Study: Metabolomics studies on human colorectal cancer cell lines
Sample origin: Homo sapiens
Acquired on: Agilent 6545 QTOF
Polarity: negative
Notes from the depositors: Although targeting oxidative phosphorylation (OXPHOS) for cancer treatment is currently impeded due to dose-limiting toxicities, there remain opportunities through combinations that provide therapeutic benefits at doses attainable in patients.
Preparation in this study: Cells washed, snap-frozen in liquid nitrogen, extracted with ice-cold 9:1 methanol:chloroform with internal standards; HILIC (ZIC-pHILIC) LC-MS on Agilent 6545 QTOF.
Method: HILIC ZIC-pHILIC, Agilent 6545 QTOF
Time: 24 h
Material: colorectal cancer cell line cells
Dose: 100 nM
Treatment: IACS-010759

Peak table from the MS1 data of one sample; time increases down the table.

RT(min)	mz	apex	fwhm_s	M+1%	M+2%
9.11	498.978	2.2e3	43	-	-
9.15	352.098	9.2e3	24	-	-
9.15	418.099	5.0e3	5	-	-
9.15	252.997	2.3e3	30	-	-
9.17	247.454	3.6e3	9	-	-
9.17	253.018	3.5e3	109	-	-
9.18	110.976	4.0e3	22	-	-
9.19	436.110	4.5e3	12	-	-
9.19	250.976	2.4e3	18	-	-
9.20	195.033	3.7e3	31	-	-
9.20	195.050	2.5e3	24	-	-
9.20	331.002	2.5e3	8	-	-
9.22	434.123	2.9e3	5	-	-
9.23	344.040	4.4e3	3	-	-
9.24	344.061	3.5e3	4	-	-
9.24	238.127	3.3e3	49	-	-
9.24	96.978	3.1e3	73	-	-
9.25	494.994	3.7e3	3	-	-
9.25	233.039	3.6e3	93	-	-
9.25	295.003	3.0e3	112	-	-
9.25	326.051	2.4e3	42	-	-
9.26	342.045	2.4e3	11	-	-
9.28	444.995	3.6e3	11	-	-
9.29	98.956	2.4e3	168	-	-
9.31	373.088	2.8e3	5	-	-
9.34	240.103	2.8e3	10	-	-
9.35	104.011	3.9e3	62	-	-
9.35	244.099	3.9e3	29	-	-
9.36	88.040	9.5e3	51	-	-
9.36	88.052	5.0e3	51	-	-
9.36	323.079	4.2e3	30	-	-
9.36	544.294	3.1e3	27	-	-
9.36	297.172	2.5e3	73	-	-
9.36	138.000	2.1e3	3	-	-
9.37	103.999	7.0e3	166	-	-
9.37	400.055	7.0e3	30	-	-
9.37	392.091	4.0e3	30	-	-
9.37	133.991	2.6e3	156	-	-
9.38	321.080	5.6e3	34	-	-
9.38	817.144	2.1e3	137	-	-
9.40	146.096	5.5e3	28	-	-
9.40	262.067	3.0e3	23	-	-
9.40	544.991	3.0e3	5	-	-
9.40	603.987	2.9e3	3	-	-
9.40	244.119	2.3e3	37	-	-
9.41	281.119	1.0e4	30	-	-
9.41	240.085	6.3e3	31	-	-
9.41	321.102	3.4e3	29	-	-
9.41	144.030	2.2e3	25	-	-
9.42	445.200	3.8e3	18	-	-
9.42	530.279	3.1e3	24	-	-
9.42	326.187	3.1e3	181	-	-
9.42	138.019	2.2e3	43	-	-
9.42	250.979	2.1e3	20	-	-
9.43	416.111	5.2e3	9	-	-
9.43	394.997	4.4e3	9	-	-
9.43	220.109	4.3e3	29	-	-
9.43	400.078	3.8e3	26	-	-
9.43	571.186	3.8e3	30	-	-
9.43	282.101	3.3e3	23	-	-
9.43	456.234	2.9e3	25	-	-
9.43	226.089	2.3e3	24	-	-
9.43	399.057	2.2e3	24	-	-
9.43	594.988	2.1e3	9	-	-
9.44	392.067	6.6e3	34	-	-
9.44	256.060	2.5e3	39	-	-
9.44	211.115	2.1e3	15	-	-
9.45	344.041	5.6e3	99	-	-
9.45	247.456	3.3e3	6	-	-
9.46	253.017	3.3e3	101	-	-
9.46	353.101	2.5e3	28	-	-
9.47	231.004	5.3e3	104	-	-
9.49	344.061	3.2e3	32	-	-
9.50	339.219	2.4e3	18	-	-
9.51	560.900	6.4e3	9	-	-
9.51	211.097	3.4e3	33	-	-
9.51	189.034	3.0e3	38	-	-
9.52	331.001	2.8e3	18	-	-
9.52	195.005	2.6e3	97	-	-
9.52	265.148	2.2e3	35	-	-
9.53	433.067	2.3e3	125	-	-
9.55	120.053	5.5e3	4	-	-
9.55	220.126	2.1e3	20	-	-
9.59	84.021	3.0e3	64	-	-
9.60	81.046	2.1e3	47	-	-
9.61	191.017	2.6e3	167	-	-
9.62	164.019	8.0e3	17	-	-
9.62	373.103	2.1e3	12	-	-
9.64	164.034	4.1e3	32	-	-
9.64	436.110	4.1e3	7	-	-
9.64	138.001	2.8e3	37	-	-
9.65	488.962	2.2e3	93	-	-
9.67	416.111	4.7e3	8	-	-
9.68	302.064	4.5e3	15	-	-
9.68	603.987	2.8e3	6	-	-
9.72	544.991	3.1e3	9	-	-
9.73	581.958	2.4e3	517	-	-
9.73	339.221	2.2e3	15	-	-
9.76	84.963	9.5e3	22	-	-
9.76	1003.956	3.1e3	25	-	-
9.77	120.053	6.0e3	6	-	-
9.78	373.086	2.9e3	7	-	-
9.79	560.900	6.7e3	15	-	-
9.81	416.112	4.6e3	9	-	-
9.82	418.099	4.8e3	10	-	-
9.84	394.997	4.3e3	17	-	-
9.84	180.037	2.8e3	5	-	-
9.84	257.924	2.1e3	13	-	-
9.86	326.031	4.6e3	171	-	-
9.86	436.109	3.7e3	3	-	-
9.89	139.999	2.5e3	120	-	-
9.91	168.029	2.5e3	5	-	-
9.91	373.104	2.3e3	22	-	-
9.93	440.870	2.2e3	119	-	-
9.95	130.064	7.8e3	28	-	-
9.95	331.001	2.9e3	39	-	-
9.95	498.977	2.4e3	31	-	-
9.99	352.098	8.6e3	22	-	-
10.00	436.111	3.8e3	9	-	-
10.02	167.021	8.9e3	26	-	-
10.04	444.996	3.7e3	18	-	-
10.04	257.924	2.2e3	7	-	-
10.06	191.075	2.6e3	20	-	-
10.07	419.079	2.1e3	120	-	-
10.08	79.969	3.3e3	33	-	-
10.08	339.982	2.5e3	28	-	-
10.09	560.900	6.8e3	23	-	-
10.09	190.031	6.1e3	268	-	-
10.09	312.171	2.3e3	55	-	-
10.11	79.958	6.8e3	29	-	-
10.11	603.986	3.1e3	9	-	-
10.11	1007.001	2.4e3	281	-	-
10.11	288.976	2.2e3	55	-	-
10.12	168.017	6.3e3	27	-	-
10.12	494.994	3.9e3	7	-	-
10.13	120.053	5.0e3	8	-	-
10.13	167.036	4.2e3	16	-	-
10.13	283.283	2.4e3	76	-	-
10.14	190.088	9.7e3	26	-	-
10.14	250.974	2.3e3	9	-	-
10.15	235.025	2.1e3	52	-	-
10.17	394.998	4.9e3	14	-	-
10.18	181.066	9.5e3	24	-	-
10.18	182.054	2.8e3	22	-	-
10.20	231.004	5.8e3	137	-	-
10.20	239.158	4.0e3	85	-	-
10.20	227.092	3.0e3	32	-	-
10.20	250.975	2.2e3	15	-	-
10.21	339.221	2.4e3	24	-	-
10.22	257.925	2.3e3	5	-	-
10.22	257.941	2.1e3	5	-	-
10.25	196.045	6.1e3	26	-	-
10.26	168.029	2.7e3	7	-	-
10.32	147.066	4.1e3	28	-	-
10.32	344.062	2.8e3	43	-	-
10.33	326.050	2.2e3	13	-	-
10.34	416.112	4.6e3	21	-	-
10.34	189.033	3.6e3	48	-	-
10.34	353.101	2.2e3	18	-	-
10.35	394.998	5.2e3	14	-	-
10.35	358.879	2.2e3	144	-	-
10.36	189.036	2.5e3	9	-	-
10.38	373.104	2.4e3	112	-	-
10.39	352.098	9.1e3	7	-	-
10.41	280.903	2.8e3	263	-	-
10.42	744.953	2.7e3	80	-	-
10.43	238.146	2.8e3	31	-	-
10.43	180.049	2.4e3	34	-	-
10.43	99.926	2.2e3	7	-	-
10.44	180.034	5.2e3	62	-	-
10.44	416.111	4.4e3	7	-	-
10.44	138.001	2.5e3	16	-	-
10.44	96.989	2.1e3	9	-	-
10.47	293.196	2.4e3	22	-	-
10.48	258.941	4.1e3	66	-	-
10.49	233.039	3.3e3	55	-	-
10.49	331.000	3.1e3	12	-	-
10.49	471.967	2.3e3	3	-	-
10.49	411.089	2.2e3	101	-	-
10.50	247.453	3.0e3	6	-	-
10.50	257.926	2.2e3	12	-	-
10.51	436.110	3.4e3	9	-	-
10.53	320.895	3.1e3	106	-	-
10.53	430.974	2.6e3	71	-	-
10.53	326.051	2.5e3	9	-	-
10.55	336.897	3.8e3	141	-	-
10.55	111.001	3.1e3	94	-	-
10.56	434.123	2.2e3	9	-	-
10.59	352.098	9.8e3	16	-	-
10.60	281.003	4.2e3	139	-	-
10.60	329.115	2.5e3	146	-	-
10.62	331.001	2.5e3	5	-	-
10.62	433.070	2.3e3	6	-	-
10.62	526.039	2.1e3	57	-	-
10.62	342.047	2.1e3	14	-	-
10.64	544.991	3.0e3	6	-	-
10.64	193.050	2.3e3	33	-	-
10.65	444.997	3.3e3	8	-	-
10.65	389.077	2.3e3	46	-	-
10.65	96.981	2.1e3	14	-	-
